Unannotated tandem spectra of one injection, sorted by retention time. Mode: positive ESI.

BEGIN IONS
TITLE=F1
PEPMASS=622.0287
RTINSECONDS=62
166.0430 3
226.9771 4
233.0729 3
274.9317 3
287.9392 4
291.9326 3
297.1379 3
309.9571 3
311.9440 3
331.9530 4
332.9838 3
333.9475 4
341.9666 3
393.4285 3
393.9709 5
395.9664 3
413.9774 7
415.9686 5
455.9871 7
475.9962 4
477.9876 3
523.4841 3
540.0067 12
543.1456 3
544.8395 3
558.0228 8
558.0721 3
622.0305 100
END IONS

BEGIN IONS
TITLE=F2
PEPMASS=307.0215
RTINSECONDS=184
100.9488 8
117.0694 7
118.1158 7
123.1021 7
141.9772 13
154.0496 7
162.1297 7
171.1367 10
183.0827 8
185.0861 7
189.1415 7
194.9818 8
203.0274 25
204.0344 22
205.0298 8
205.1523 7
219.9878 27
220.9974 7
229.0500 9
241.9333 7
248.0624 8
261.0153 26
265.0634 9
266.1543 8
269.9514 8
304.1919 13
305.1536 24
307.0211 100
END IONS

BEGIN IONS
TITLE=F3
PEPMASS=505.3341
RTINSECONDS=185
136.9279 8
141.0872 8
147.0094 7
148.0051 9
160.0689 11
174.0093 7
189.1661 7
242.9247 7
243.1584 10
244.1692 100
245.1743 17
246.1817 7
259.1586 8
260.1629 54
260.9395 7
261.1098 11
264.1344 9
265.1398 7
266.1508 53
295.8720 9
341.1189 7
391.0108 10
402.8476 8
416.2522 7
432.9510 7
447.2304 8
483.1266 9
505.3345 33
END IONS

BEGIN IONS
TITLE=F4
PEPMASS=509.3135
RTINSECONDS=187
128.9609 7
139.1346 8
181.0541 21
183.0532 9
183.0936 9
184.0182 7
185.9098 9
199.0605 9
210.9986 9
217.0825 7
219.0921 7
242.0476 8
266.1512 100
267.1602 10
268.1639 8
284.1852 8
311.0982 9
325.2390 7
348.0589 9
363.0145 9
363.2556 9
364.0220 7
368.7485 7
378.9938 7
382.0329 9
391.0223 8
455.1208 7
507.3904 7
END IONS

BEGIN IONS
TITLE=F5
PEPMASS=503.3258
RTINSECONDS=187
46.0103 3
159.0686 8
173.0813 5
174.0355 3
228.1253 3
238.8450 3
242.1534 10
243.9705 3
244.1090 4
244.1698 100
244.7950 3
245.1220 3
245.1728 22
246.1762 4
255.9047 3
258.1514 11
260.1639 57
261.1056 3
261.1682 15
262.1705 5
266.1488 6
289.0325 3
359.1837 3
381.0224 4
394.0697 4
469.2841 3
485.2410 3
503.3318 3
END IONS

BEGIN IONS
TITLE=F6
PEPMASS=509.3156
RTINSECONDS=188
91.9600 6
116.1431 7
165.8241 6
181.0567 5
244.0391 6
244.1852 8
245.1742 9
250.1857 6
260.1556 9
261.1804 6
264.1363 9
265.1409 9
266.1520 100
267.1177 6
267.1549 38
276.1059 7
294.1699 6
307.1730 9
321.1452 6
322.0765 6
325.1741 6
327.1816 10
343.1775 7
361.1841 7
430.8253 6
469.3488 6
490.3343 6
504.8568 6
END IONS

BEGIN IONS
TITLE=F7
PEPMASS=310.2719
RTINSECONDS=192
123.9892 8
136.9887 7
137.1308 7
149.0966 8
161.0904 6
181.0543 17
190.0349 8
199.0653 13
201.1115 6
206.0056 7
217.0740 11
224.0956 13
228.0537 7
229.0704 6
235.0873 8
248.2007 6
253.2448 8
255.0911 6
264.0864 6
268.1568 6
272.2386 7
276.8046 8
281.0473 8
281.2083 6
308.1789 7
308.2243 8
308.2592 6
310.2694 100
END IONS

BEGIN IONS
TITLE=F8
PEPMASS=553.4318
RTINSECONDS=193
85.9611 7
106.8483 7
133.0846 6
146.0847 8
157.0850 6
197.0631 6
225.1871 7
266.1505 20
267.1544 8
277.3345 7
283.2574 6
288.2840 7
291.8851 7
293.0897 7
299.1226 6
309.6757 8
310.2717 100
311.2710 31
312.2789 6
313.3562 7
343.1511 6
395.1022 7
471.9355 6
480.2278 6
484.1995 6
497.0688 7
550.3224 7
550.6309 11
END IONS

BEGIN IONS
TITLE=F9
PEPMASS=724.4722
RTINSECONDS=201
109.1065 2
211.8474 3
258.1806 3
260.3175 3
261.2943 3
297.1926 3
309.8377 2
310.2718 10
322.3032 3
339.3714 3
363.1058 3
397.2936 3
425.0814 3
433.2263 2
435.1768 3
436.3422 3
436.9492 3
437.1931 100
438.1948 37
439.1998 5
440.2079 3
443.2272 3
551.4963 3
610.3950 2
633.9891 3
650.8991 3
668.3969 3
676.6737 3
END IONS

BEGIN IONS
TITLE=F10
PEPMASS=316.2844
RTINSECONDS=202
67.0058 14
127.1130 12
145.0456 9
146.0562 12
159.0817 10
160.0796 10
163.9520 10
169.0613 9
172.0775 10
174.0520 9
178.0331 11
184.0784 15
197.1557 10
198.0900 51
200.1006 10
201.0950 9
202.0951 13
227.8559 12
266.2221 10
269.1815 10
271.0815 10
296.2036 22
297.2061 10
297.3502 11
314.1429 15
314.2092 49
314.3227 12
316.2825 100
END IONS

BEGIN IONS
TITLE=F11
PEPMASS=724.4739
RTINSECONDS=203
167.8192 2
207.0069 3
242.7582 4
246.9021 2
271.1798 3
288.2920 2
310.2686 12
311.2752 2
314.6580 3
328.3755 3
388.3179 3
410.1787 3
419.2145 3
421.2539 2
424.9375 3
436.7621 3
436.8658 3
437.1929 100
438.1948 39
439.2005 4
441.2975 3
448.9844 3
476.9945 2
510.8993 3
643.7151 2
663.0213 3
670.7030 3
704.3997 3
END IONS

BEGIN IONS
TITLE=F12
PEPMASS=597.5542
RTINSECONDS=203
120.0967 5
209.2085 5
258.2028 5
288.3002 5
290.1614 4
297.3193 5
301.1260 5
310.1773 5
310.2702 100
310.3254 7
311.1664 5
311.2744 12
312.2730 14
313.3569 5
324.0593 5
340.2242 5
378.2676 6
420.9400 5
462.9884 6
463.1854 7
473.1780 5
483.9949 4
511.1287 5
529.5374 5
535.1106 4
537.3776 5
537.9681 4
551.4211 5
END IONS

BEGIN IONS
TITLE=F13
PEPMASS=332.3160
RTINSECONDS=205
98.9836 4
132.1020 4
146.0970 4
159.8405 3
181.0364 5
189.8214 5
196.0871 4
201.1147 3
210.9879 4
211.0226 4
226.2583 4
240.2658 4
270.1859 4
270.2796 19
274.1730 4
284.2032 3
292.1645 4
303.1423 4
308.0782 4
309.1199 4
312.8920 3
313.1561 4
315.2971 3
330.0903 4
330.2071 6
330.2422 4
330.3579 4
332.3146 100
END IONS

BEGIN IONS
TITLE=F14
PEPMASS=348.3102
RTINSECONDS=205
58.9397 7
117.9584 6
132.1069 6
148.9026 6
151.0396 5
162.0594 6
162.1074 6
166.1076 15
170.0588 6
172.0966 5
188.0819 7
197.9555 5
229.0468 5
256.2639 31
263.0725 5
268.1931 8
284.1629 5
292.1723 11
302.1765 6
308.2704 8
328.0798 6
330.3073 7
331.0816 5
333.2284 6
343.0707 7
346.1439 5
346.1771 6
348.3098 100
END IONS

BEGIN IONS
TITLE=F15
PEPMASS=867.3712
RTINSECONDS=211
221.1330 2
300.8910 2
349.6842 2
357.1843 3
431.3721 2
437.1944 5
438.1946 3
453.1659 100
454.0109 3
454.1695 25
455.1695 12
456.1815 5
508.5941 2
628.1995 2
718.5696 2
782.7418 2
END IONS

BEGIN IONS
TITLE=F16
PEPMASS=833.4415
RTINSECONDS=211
120.0856 6
146.9809 6
199.0683 5
224.9635 5
249.1832 5
256.0233 5
292.1652 8
293.1697 5
294.0958 6
294.1861 5
295.1853 6
304.1233 5
371.9395 5
410.3757 5
421.1391 5
435.1825 5
437.1938 100
437.2405 16
438.1927 40
439.2140 8
444.2113 5
455.1649 5
563.3854 5
585.0697 5
607.5067 5
609.0427 5
789.8724 6
791.9764 5
END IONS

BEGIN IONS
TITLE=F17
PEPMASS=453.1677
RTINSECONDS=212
135.0027 5
136.0078 7
188.1008 5
249.1769 7
250.1736 5
284.2231 6
303.0624 6
309.1791 7
311.2517 10
313.1910 6
313.2896 10
321.1284 5
341.2155 8
384.8708 6
389.2512 6
396.2386 6
407.0530 8
410.1702 6
413.2647 4
417.7812 6
429.1063 6
436.1378 5
451.2213 6
451.2773 5
453.1661 100
END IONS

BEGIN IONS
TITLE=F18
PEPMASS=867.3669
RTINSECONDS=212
423.3143 2
437.1927 3
453.1664 100
454.0705 2
454.1698 23
455.1703 13
456.1711 3
679.1333 2
END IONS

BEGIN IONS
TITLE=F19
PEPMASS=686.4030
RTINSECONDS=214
270.1851 59
271.1882 19
272.2007 100
273.2041 28
274.1396 2
274.2061 4
437.1914 5
END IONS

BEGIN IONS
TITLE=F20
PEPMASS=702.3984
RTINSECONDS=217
115.0738 6
133.0813 5
178.8862 7
180.0164 6
182.9246 5
188.1036 5
203.0606 6
226.0063 6
227.7746 5
240.1546 5
284.2633 5
286.1798 69
287.1804 18
288.1955 83
288.2893 9
289.1995 29
315.2226 5
330.3178 5
330.9474 6
415.7664 5
431.3226 5
437.1941 100
437.2979 6
438.2026 13
478.8994 8
491.4911 7
522.0588 5
659.9552 6
END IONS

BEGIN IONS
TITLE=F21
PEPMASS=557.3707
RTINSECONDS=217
120.0398 8
124.9928 7
139.9931 8
144.1123 7
168.1052 7
219.0343 7
268.0007 9
270.1825 79
270.8749 8
271.1869 15
272.2002 100
273.2058 18
277.0731 7
284.2149 10
286.0879 9
286.1784 49
287.1836 15
288.1964 78
289.1965 19
299.1574 10
372.4539 8
404.0598 9
409.0346 8
437.1977 17
438.2106 13
510.4985 8
517.1332 7
555.3853 7
END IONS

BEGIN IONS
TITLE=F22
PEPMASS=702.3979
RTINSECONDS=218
110.0123 5
153.1303 5
170.9707 4
179.8937 4
259.7973 5
261.3133 5
284.1993 5
286.1797 30
287.1826 8
288.1946 81
289.2018 13
356.9965 5
365.2431 5
365.9584 5
373.0150 4
388.7256 6
422.6638 6
432.4020 6
437.1905 100
438.1978 16
444.1571 5
497.3270 6
520.1695 5
548.9985 5
557.5916 5
615.4188 4
620.0130 4
626.1370 5
END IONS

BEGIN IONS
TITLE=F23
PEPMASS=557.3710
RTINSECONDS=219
101.0611 9
137.1520 8
142.0370 8
210.0900 7
230.0597 7
236.9769 7
251.8666 7
270.1836 43
271.1899 27
272.2010 92
273.2031 31
276.1632 9
279.7026 8
284.2007 13
285.2015 11
286.1813 34
286.2832 8
288.1954 100
289.2012 19
387.0327 8
424.0476 8
437.1938 32
445.0885 8
466.7377 8
532.6185 8
538.3279 9
538.5264 8
555.3866 8
END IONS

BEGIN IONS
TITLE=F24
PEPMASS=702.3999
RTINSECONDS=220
52.0575 4
87.9746 4
96.9864 4
128.9501 4
157.0579 4
160.9897 5
162.0569 5
217.1333 4
255.9058 5
270.1813 4
279.0742 5
283.1643 4
285.3267 8
286.1808 19
287.1837 6
288.1952 100
288.9796 4
289.1990 19
290.2020 5
303.1245 5
324.2420 5
331.1360 5
378.2173 5
389.1652 4
437.1931 92
438.1942 11
657.3973 5
702.4101 5
END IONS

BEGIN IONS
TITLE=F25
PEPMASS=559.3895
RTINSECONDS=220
120.0029 7
127.1085 10
145.1151 8
161.0856 8
175.0589 7
185.7885 7
202.9871 9
221.0800 10
269.9066 9
270.1861 39
272.1078 7
272.2014 100
273.2007 36
274.2076 7
286.1771 17
286.2127 9
286.2732 12
287.1794 10
288.1955 70
289.1974 25
290.2156 7
292.1664 37
294.1780 12
358.0313 9
434.1873 8
437.1837 13
438.2002 9
489.4953 8
END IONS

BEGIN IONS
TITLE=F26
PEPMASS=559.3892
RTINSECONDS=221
124.9908 14
172.0680 8
182.0432 8
191.7674 7
198.0957 7
234.0822 10
252.9997 10
270.1841 48
271.1908 8
272.2002 100
272.8963 8
273.2047 22
274.2075 12
277.1828 9
286.1828 7
286.2776 18
288.1958 66
289.1992 14
289.2890 9
292.1631 23
293.2139 8
300.0774 9
301.1331 8
313.2574 10
437.1932 14
438.1917 8
485.3749 7
526.8669 7
END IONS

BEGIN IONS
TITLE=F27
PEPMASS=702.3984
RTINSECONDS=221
203.1971 5
234.8104 6
242.1181 5
269.3220 5
270.2076 7
272.1966 4
284.1949 4
285.1794 6
286.1837 13
286.2162 6
288.1948 100
289.1976 20
289.3012 5
291.2845 6
341.4182 5
431.3108 4
437.1941 90
438.1957 18
438.2353 6
467.3101 6
500.1892 5
532.2885 4
532.8992 5
541.2733 5
582.7579 6
603.9890 5
653.9993 4
686.1943 5
END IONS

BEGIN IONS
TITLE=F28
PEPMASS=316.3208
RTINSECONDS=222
57.0803 1
102.0901 1
106.0856 1
118.0818 1
133.0358 1
135.1140 1
140.9179 1
141.1636 1
175.0642 1
184.8597 1
185.0762 1
192.1012 1
212.0677 1
237.8604 1
283.9119 1
287.6895 1
293.9567 1
296.3320 1
296.8808 1
297.3374 1
306.0634 1
312.3473 1
314.2091 2
314.3013 1
314.3268 1
314.3647 1
314.7178 1
316.3211 100
END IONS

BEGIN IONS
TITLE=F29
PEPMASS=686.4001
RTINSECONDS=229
137.8687 2
173.0772 2
220.9444 2
270.1837 16
271.1888 3
272.2011 100
272.2953 5
273.2039 25
274.1800 5
430.8446 2
439.2070 2
END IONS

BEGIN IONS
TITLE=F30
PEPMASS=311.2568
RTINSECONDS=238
63.9311 20
94.9110 20
100.0757 19
109.1025 19
128.0145 21
129.0907 19
135.1257 23
136.9340 22
158.0590 27
159.0150 23
159.0699 100
160.0761 42
172.0753 49
173.0800 25
173.9738 20
183.0671 29
184.0764 38
188.0727 23
198.0894 27
200.1049 20
202.0844 32
212.9933 20
226.9024 20
227.1393 21
258.8625 20
260.8641 25
269.0582 36
309.1669 20
END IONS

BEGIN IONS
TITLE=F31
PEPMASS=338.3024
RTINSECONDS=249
73.0130 2
114.0921 2
120.0422 1
137.8685 1
146.9956 1
152.0514 2
160.0142 2
161.0453 2
162.8406 2
178.0306 2
186.0573 3
239.7604 2
251.1726 2
279.0677 2
295.3329 2
297.2509 2
303.3054 2
303.8393 2
304.8355 2
305.2804 2
310.7981 1
313.2162 2
318.8830 1
319.1353 2
322.3451 4
331.2050 2
336.1918 2
338.3030 100
END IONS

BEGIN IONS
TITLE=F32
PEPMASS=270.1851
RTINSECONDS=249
96.0891 16
109.1002 14
128.1133 15
135.0051 16
138.9664 15
145.0193 14
149.9730 17
159.0668 46
166.9260 14
169.0459 17
172.0762 16
175.0651 14
184.0760 28
185.0829 20
186.0568 32
186.0899 13
193.1145 15
198.0873 15
199.0855 14
213.1003 18
213.9086 15
217.2302 18
218.2667 15
226.0784 16
235.1093 15
245.0890 17
253.7619 18
270.1853 100
END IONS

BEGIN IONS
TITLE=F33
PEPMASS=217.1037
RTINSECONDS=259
95.0893 9
107.0710 9
133.9691 9
160.9318 7
165.1516 9
167.1112 8
171.0543 9
172.9305 10
174.9775 7
176.9703 7
176.9968 7
192.9542 9
215.0929 10
215.1199 5
215.1806 10
217.1030 100
END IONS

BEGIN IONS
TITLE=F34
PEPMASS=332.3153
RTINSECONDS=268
116.0744 9
186.9213 6
213.0509 10
227.0191 7
228.9115 7
229.9030 5
231.9682 5
243.0312 5
251.1537 7
253.2677 6
259.9644 8
260.1088 5
271.9242 6
272.1999 7
273.1067 6
273.1780 7
275.2219 8
277.0338 6
281.1690 6
284.2919 10
300.9156 8
313.2619 5
320.9008 7
329.1368 6
330.1980 9
330.2496 6
330.2980 39
332.3159 100
END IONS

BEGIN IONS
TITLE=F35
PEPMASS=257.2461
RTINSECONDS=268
60.9439 11
97.9943 11
119.0871 12
132.0460 14
133.0540 11
143.0849 12
145.9913 11
146.0573 11
147.0667 26
150.1339 13
161.0529 12
164.9830 12
172.0742 11
173.1502 13
175.0638 100
180.1475 16
183.9112 11
184.9461 11
186.0528 11
187.0574 21
188.0192 12
207.1014 11
221.0446 13
227.1477 13
228.2436 11
234.9534 11
239.1569 11
257.2499 11
END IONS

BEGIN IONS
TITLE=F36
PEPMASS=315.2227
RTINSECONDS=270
106.0841 5
113.0658 4
159.0699 8
168.1159 4
172.0759 6
177.1291 4
186.0546 4
210.8784 5
212.1077 4
218.9464 4
223.8164 4
226.9649 4
232.8480 4
234.8867 4
251.1443 5
252.2460 5
257.0405 4
272.2920 4
274.2227 4
277.0770 4
277.1929 5
296.2961 45
297.2963 7
298.2913 4
313.2114 8
313.2306 12
313.3596 6
315.2226 100
END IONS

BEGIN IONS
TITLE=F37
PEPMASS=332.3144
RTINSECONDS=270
109.1086 7
116.0666 9
117.0698 9
118.9417 7
129.0226 9
133.0885 9
177.0364 7
182.2044 9
208.9583 7
211.9720 8
212.0502 8
217.9729 10
242.9754 7
248.9261 7
256.2117 7
273.1838 7
276.1933 7
284.2954 10
290.0226 7
299.1820 11
301.2299 7
303.0630 8
313.1916 8
314.2806 8
329.2274 7
330.0003 10
330.2996 39
332.3168 100
END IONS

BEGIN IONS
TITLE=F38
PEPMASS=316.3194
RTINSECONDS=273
100.0757 4
118.0839 4
144.0464 4
154.0676 4
157.9895 4
160.0715 8
166.0839 4
172.0730 4
175.0615 6
176.0687 4
181.9091 4
184.0743 8
188.0694 6
210.1335 4
212.1074 4
257.1914 4
259.9036 4
285.0830 4
293.1281 4
295.8701 4
296.2056 8
296.2935 41
297.2979 8
307.8167 4
313.3537 4
314.2106 100
314.3019 27
316.3194 38
END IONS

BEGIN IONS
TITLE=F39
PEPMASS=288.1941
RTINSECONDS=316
95.0547 1
129.8425 1
147.0669 2
148.0281 1
165.9999 1
174.0502 2
174.8386 2
175.0643 13
176.0632 2
186.0538 4
187.0546 2
188.0735 3
197.0616 1
201.1185 2
202.0854 1
203.0986 1
213.9415 1
215.0634 1
224.1076 1
236.9628 1
269.0750 2
273.2161 2
285.6955 1
285.8808 1
286.0188 1
286.1805 33
286.2820 3
288.1954 100
END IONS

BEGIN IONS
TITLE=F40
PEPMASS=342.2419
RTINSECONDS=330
137.0962 7
141.9423 6
144.0457 7
144.0863 8
158.8635 7
159.0671 21
160.0368 10
185.0868 7
185.8591 8
188.0708 6
200.1049 12
203.1063 6
214.0832 7
250.0732 6
252.1384 6
260.0705 7
268.2063 8
299.1587 17
300.9259 7
301.1605 7
317.1679 7
318.1727 6
324.2278 6
324.2779 7
334.2464 7
340.1839 8
340.2238 11
342.2411 100
END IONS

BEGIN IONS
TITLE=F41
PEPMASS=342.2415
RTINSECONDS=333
132.0437 4
137.0962 4
158.8635 4
159.0675 14
162.0544 5
172.0776 10
173.0826 4
174.1098 5
175.0774 4
200.8807 5
204.9736 4
214.9128 4
228.1985 4
228.9656 4
230.1172 4
231.1235 5
248.8975 5
299.1635 26
300.1634 7
301.2505 5
313.2126 4
316.1776 4
320.1206 4
327.0428 4
327.1976 5
339.3823 6
340.2321 5
342.2422 100
END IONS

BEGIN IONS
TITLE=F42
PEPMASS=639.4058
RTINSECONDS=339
232.0957 7
265.9758 8
283.2216 9
288.9496 8
309.6873 7
349.0239 17
361.3223 7
367.7998 7
434.9387 8
446.4966 7
466.9663 9
478.1561 7
491.1879 7
515.8726 7
536.9401 7
541.3616 7
546.8383 8
556.0479 7
569.9041 8
589.2609 8
596.3485 7
599.9399 10
635.4619 7
636.2190 12
636.2780 7
636.8885 8
637.3904 7
639.4048 100
END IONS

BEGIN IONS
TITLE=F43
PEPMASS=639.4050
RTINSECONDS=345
132.9853 4
135.0006 5
143.0612 5
216.9929 5
255.2318 5
267.8971 5
277.0598 5
284.9118 5
296.3358 4
303.1497 4
349.0528 7
361.0274 5
365.1944 5
366.3322 5
367.8724 5
375.9574 5
408.0542 6
440.7426 4
463.8072 4
510.2435 5
531.2427 5
532.7802 4
547.9464 5
553.3018 8
586.2943 4
636.2061 5
637.2234 9
639.4072 100
END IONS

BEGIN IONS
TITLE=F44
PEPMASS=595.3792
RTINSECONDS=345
205.0821 8
246.8586 6
272.1509 7
273.0609 8
291.2304 7
320.1815 7
321.1970 7
338.1688 7
345.1419 7
348.1798 8
349.8414 6
403.8728 8
433.4710 7
435.3662 9
464.5145 9
469.2395 8
479.6628 7
509.2880 8
517.2520 7
522.5330 9
528.9064 8
529.2359 7
544.1663 9
551.3658 9
575.5518 8
577.8741 9
593.3931 9
595.3799 100
END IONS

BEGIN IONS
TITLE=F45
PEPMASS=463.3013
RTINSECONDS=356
111.0544 6
112.0797 6
119.9464 4
185.0788 5
199.0944 6
205.0478 5
210.1191 7
243.1151 6
260.9986 5
287.1496 5
289.1085 5
337.1619 10
355.1948 5
361.3488 4
362.2116 5
372.7734 6
379.9029 6
382.2606 6
388.2986 4
391.2292 5
402.8696 5
408.9348 5
413.1868 5
423.3520 5
425.2251 10
439.0148 6
445.8283 4
463.3034 100
END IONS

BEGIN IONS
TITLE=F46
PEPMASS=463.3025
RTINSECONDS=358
127.9894 3
130.0506 4
148.0807 4
171.0619 3
186.0870 3
211.0025 3
237.2222 3
257.1871 3
276.1204 5
304.1757 4
312.8746 4
321.2323 3
322.8963 3
326.2228 3
337.1637 6
338.1647 4
377.1873 3
404.9366 3
419.1817 3
420.1800 3
420.7069 3
441.8623 3
443.3149 3
461.3203 3
463.3021 100
END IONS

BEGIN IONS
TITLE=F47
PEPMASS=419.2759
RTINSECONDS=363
112.0474 2
117.0699 3
140.0782 3
149.0219 3
171.0621 3
173.0928 3
174.8959 2
185.8838 2
264.8802 2
289.0072 4
293.1341 2
294.1307 2
313.3186 2
321.1364 2
333.9903 2
357.2717 2
359.8866 3
367.0600 3
374.8587 3
385.0435 2
387.7619 2
401.2738 2
413.3852 2
416.2225 3
416.7499 3
417.1490 2
417.2399 2
419.2772 100
END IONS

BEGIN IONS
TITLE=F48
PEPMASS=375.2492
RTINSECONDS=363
103.0695 6
123.9653 7
136.9333 7
212.0996 6
237.1152 6
244.9148 6
251.1224 6
283.2637 16
284.2640 9
286.1357 8
301.1817 5
307.0912 6
312.0590 6
321.0009 6
325.9718 5
326.9316 6
329.2419 5
341.2825 7
372.3358 5
373.1194 5
373.1579 6
373.3584 5
375.2478 100
END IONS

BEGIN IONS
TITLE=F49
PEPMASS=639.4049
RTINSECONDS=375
94.9614 2
129.9988 3
177.1109 4
179.0119 3
186.0875 5
244.1281 3
255.2385 3
293.0094 3
296.8742 3
330.8436 3
358.9477 4
441.8885 3
488.7924 3
500.8847 3
502.8817 3
505.7907 3
506.1085 3
553.3024 4
580.1490 3
591.2244 3
592.6137 3
598.1729 3
621.8593 2
624.1439 3
632.1628 3
635.4587 4
637.3325 5
639.4093 100
END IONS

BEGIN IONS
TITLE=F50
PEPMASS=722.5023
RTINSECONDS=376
148.0860 39
161.0988 30
165.0882 31
247.2062 29
248.2073 38
282.2752 49
291.2264 50
291.2513 31
327.1984 30
329.1593 32
343.2045 42
348.9233 32
419.1722 38
421.1980 30
467.3672 30
476.9482 34
483.3749 32
489.7037 32
524.9153 29
551.5069 29
577.5172 94
578.5222 96
595.5482 31
629.9239 33
651.8604 39
674.7873 38
698.3523 36
722.5071 100
END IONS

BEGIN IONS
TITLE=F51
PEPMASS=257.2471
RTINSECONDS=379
91.0185 49
139.1098 66
156.1370 51
163.9423 57
165.9047 50
175.0650 100
186.0495 54
188.0720 59
195.1720 44
196.9735 51
211.1042 61
213.1531 46
213.9236 46
217.1398 49
242.1670 52
255.1432 44
255.1845 51
255.2894 51
257.2482 82
END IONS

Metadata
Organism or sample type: Pseudomonas
Acquired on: maXis
Preparation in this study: Bacterial cultures extracted with ethyl acetate or methanol; LC-MS on a maXis qTOF.
Extract: ethyl acetate
Title: Pseudomonas Isolates HumanLung CF
